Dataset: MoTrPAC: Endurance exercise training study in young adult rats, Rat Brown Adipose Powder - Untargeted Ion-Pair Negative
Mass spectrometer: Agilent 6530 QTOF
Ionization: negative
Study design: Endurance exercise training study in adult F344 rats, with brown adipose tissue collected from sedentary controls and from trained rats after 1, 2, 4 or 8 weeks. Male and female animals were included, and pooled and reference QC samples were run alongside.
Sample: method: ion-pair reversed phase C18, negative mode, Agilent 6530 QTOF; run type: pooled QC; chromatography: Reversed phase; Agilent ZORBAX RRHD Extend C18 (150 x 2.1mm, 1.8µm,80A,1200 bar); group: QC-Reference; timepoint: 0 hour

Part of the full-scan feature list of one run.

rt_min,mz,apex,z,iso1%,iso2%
8.97,87.045,1.9e3,-,-,-
8.98,650.814,2.4e3,-,-,-
8.98,656.832,2.1e3,-,-,-
9.00,328.046,6.0e3,-,-,-
9.00,245.034,3.7e3,-,-,-
9.00,248.009,2.4e3,-,-,-
9.03,756.051,2.8e3,1,44,-
9.05,733.052,2.4e3,-,-,-
9.05,847.046,2.4e3,-,-,-
9.05,980.186,2.1e3,1,63,35
9.06,711.070,7.4e3,1,45,28
9.06,734.068,4.7e3,-,-,-
9.06,641.109,2.2e3,2,43,-
9.06,950.195,2.1e3,2,90,-
9.08,667.064,5.6e3,1,27,53
9.08,958.205,4.7e3,1,49,33
9.08,671.073,2.9e3,-,-,-
9.08,844.359,2.7e3,1,44,19
9.08,57.977,1.9e3,-,-,-
9.10,740.086,5.0e3,-,-,-
9.10,677.091,2.8e3,1,35,-
9.10,305.069,2.6e3,-,-,-
9.10,795.181,1.9e3,-,-,-
9.11,762.068,3.5e3,1,26,21
9.11,841.028,2.4e3,-,-,-
9.11,661.127,2.3e3,-,-,-
9.13,395.088,3.1e3,1,21,-
9.13,576.105,2.9e3,1,42,-
9.16,117.019,3.1e3,-,-,-
9.18,338.066,2.6e3,-,-,-
9.18,735.793,2.2e3,-,-,-
9.18,217.962,1.9e3,-,-,-
9.21,115.921,2.2e3,-,-,-
9.23,304.061,3.0e3,-,-,-
9.23,862.151,2.7e3,-,-,-
9.23,799.089,2.2e3,-,-,-
9.23,840.172,1.9e3,-,-,-
9.25,1051.946,8.2e3,1,35,-
9.25,536.068,4.1e3,-,-,-
9.25,78.960,3.8e3,-,-,-
9.25,996.010,3.1e3,-,-,-
9.25,955.973,3.0e3,-,-,-
9.25,210.029,2.9e3,-,-,-
9.25,651.115,2.4e3,1,27,-
9.25,985.995,2.2e3,-,-,-
9.25,1062.017,2.1e3,-,-,-
9.30,486.877,3.0e3,-,-,-
9.31,656.832,2.1e3,-,-,-
9.33,698.118,3.1e3,1,27,-
9.33,395.882,2.3e3,-,-,-
9.36,756.986,5.9e3,1,22,9
9.36,622.069,3.5e3,1,37,-
9.36,841.961,3.0e3,1,27,-
9.36,750.970,2.4e3,-,-,-
9.36,883.238,1.9e3,-,-,-
9.38,650.029,5.0e3,1,24,-
9.38,1175.067,4.5e3,1,45,-
9.38,663.017,2.2e3,1,34,-
9.40,665.991,4.1e3,1,25,-
9.40,669.033,1.9e3,-,-,-
9.41,707.016,7.8e3,1,22,10
9.41,791.995,3.9e3,1,26,-
9.41,710.060,3.5e3,1,37,11
9.41,704.042,3.3e3,1,19,-
9.41,706.001,3.0e3,-,-,-
9.41,876.973,2.4e3,1,43,-
9.43,882.988,5.2e3,1,18,12
9.43,726.028,1.9e3,-,-,-
9.45,924.264,3.9e3,1,35,-
9.45,967.967,2.4e3,1,27,-
9.46,535.037,3.9e3,-,-,-
9.46,386.033,3.2e3,-,-,-
9.48,112.986,2.2e3,-,-,-
9.50,259.018,3.8e3,-,-,-
9.50,174.041,3.3e3,-,-,-
9.53,381.010,3.1e3,-,-,-
9.55,588.075,8.0e3,1,37,-
9.55,225.927,6.2e3,-,-,-
9.56,656.832,3.2e3,-,-,-
9.56,565.838,2.4e3,-,-,-
9.58,486.877,4.1e3,-,-,-
9.58,316.921,2.1e3,-,-,-
9.58,650.815,2.0e3,-,-,-
9.60,336.073,3.1e3,1,38,-
9.60,735.791,2.0e3,-,-,-
9.61,741.809,2.4e3,-,-,-
9.63,571.853,3.2e3,-,-,-
9.66,665.024,4.2e3,1,28,-
9.66,750.003,2.3e3,1,27,-
9.68,580.046,4.0e3,1,30,-
9.68,231.944,2.6e3,-,-,-
9.68,788.067,2.0e3,-,-,-
9.68,228.997,2.0e3,-,-,-
9.71,160.044,4.0e3,-,-,-
9.71,242.047,2.9e3,-,-,-
9.71,200.018,2.7e3,-,-,-
9.71,115.041,2.6e3,-,-,-
9.73,245.024,5.4e3,-,-,-
9.73,442.019,2.7e3,-,-,-
9.75,487.974,3.6e3,-,-,-
9.76,369.277,5.7e3,1,24,-
9.76,222.016,4.2e3,-,-,-
9.76,401.899,3.4e3,-,-,-
9.76,295.028,1.9e3,-,-,-
9.78,137.038,6.2e3,-,-,-
9.78,375.226,2.7e3,-,-,-
9.78,255.955,1.9e3,-,-,-
9.80,59.015,8.3e3,-,-,-
9.80,193.171,2.5e3,-,-,-
9.81,119.036,2.2e3,-,-,-
9.83,840.035,3.0e3,-,-,-
9.83,216.910,1.9e3,-,-,-
9.86,288.898,1.9e3,-,-,-
9.88,424.125,5.0e3,1,23,-
9.88,686.099,5.0e3,1,30,-
9.88,784.068,2.5e3,-,-,-
9.91,523.989,3.4e3,-,-,-
9.91,545.973,2.8e3,-,-,-
9.93,532.982,8.3e3,1,17,-
9.93,875.033,7.7e3,1,29,10
9.93,572.080,7.3e3,1,24,-
9.93,617.959,4.7e3,1,14,-
9.93,526.964,2.0e3,-,-,-
9.95,853.052,8.3e3,1,24,8
9.95,448.005,5.9e3,1,17,-
9.95,897.015,3.2e3,-,-,-
9.95,702.937,2.9e3,-,-,-
9.95,441.041,2.1e3,-,-,-
10.00,609.130,2.3e3,1,32,-
10.01,191.020,3.1e3,-,-,-
10.01,297.980,2.3e3,-,-,-
10.01,275.998,2.2e3,-,-,-
10.05,331.918,1.9e3,-,-,-
10.08,674.084,2.4e3,-,-,-
10.08,662.158,2.4e3,-,-,-
10.11,493.108,2.8e3,-,-,-
10.11,178.052,2.6e3,-,-,-
10.11,263.029,2.2e3,-,-,-
10.13,916.215,2.6e3,-,-,-
10.25,124.984,6.0e3,-,-,-
10.28,326.194,4.7e3,1,17,-
10.28,859.548,2.1e3,1,63,-
10.35,443.252,2.0e3,-,-,-
10.43,303.083,3.8e3,1,23,-
10.43,285.073,3.6e3,-,-,-
10.48,464.099,1.9e3,-,-,-
10.53,172.992,2.2e3,-,-,-
10.53,721.868,1.9e3,-,-,-
10.55,764.007,3.6e3,-,-,-
10.55,212.003,3.5e3,-,-,-
10.55,939.978,2.1e3,-,-,-
10.56,685.046,8.6e3,1,27,-
10.56,883.212,6.9e3,1,33,17
10.56,770.024,5.3e3,1,34,-
10.56,512.116,5.2e3,1,32,-
10.56,509.141,5.2e3,1,33,-
10.56,594.051,4.9e3,1,24,-
10.56,795.263,4.1e3,1,46,-
10.56,527.046,4.0e3,1,36,45
10.56,968.191,3.9e3,1,40,-
10.56,530.039,3.8e3,1,37,-
10.56,509.073,3.6e3,-,-,-
10.56,679.029,3.4e3,-,-,-
10.56,1081.381,3.3e3,1,78,30
10.56,848.983,3.3e3,1,23,-
10.56,877.196,3.2e3,1,40,-
10.56,855.001,3.1e3,-,-,-
10.56,1053.170,3.0e3,1,60,-
10.56,443.066,2.8e3,-,-,-
10.56,1166.357,2.7e3,1,66,-
10.56,962.174,2.3e3,1,53,-
10.56,1047.152,2.2e3,-,-,-
10.56,503.124,2.0e3,-,-,-
10.56,1018.939,1.9e3,-,-,-
10.56,1138.146,1.9e3,1,59,-
10.58,594.117,2.0e3,-,-,-
10.61,347.150,6.4e3,1,25,-
10.61,820.769,3.5e3,-,-,-
10.61,432.126,2.5e3,-,-,-
10.63,735.793,4.3e3,-,-,-
10.64,395.882,5.3e3,-,-,-
10.64,565.837,5.0e3,-,-,-
10.64,650.814,3.6e3,-,-,-
10.64,622.990,3.3e3,-,-,-
10.64,480.860,3.3e3,-,-,-
10.64,905.747,3.0e3,-,-,-
10.66,316.921,8.3e3,-,-,-
10.66,601.008,5.9e3,1,23,-
10.66,707.967,3.8e3,-,-,-
10.66,792.945,3.0e3,1,21,-
10.66,962.901,2.8e3,-,-,-
10.66,877.922,2.5e3,1,20,-
10.66,310.904,2.4e3,-,-,-
10.66,685.986,2.3e3,-,-,-
10.66,1047.879,2.0e3,-,-,-
10.69,225.927,8.3e3,-,-,-
10.69,1038.019,2.1e3,-,-,-
10.73,891.109,3.1e3,1,40,-
10.73,976.084,2.3e3,1,47,-
10.74,806.131,4.0e3,1,29,-
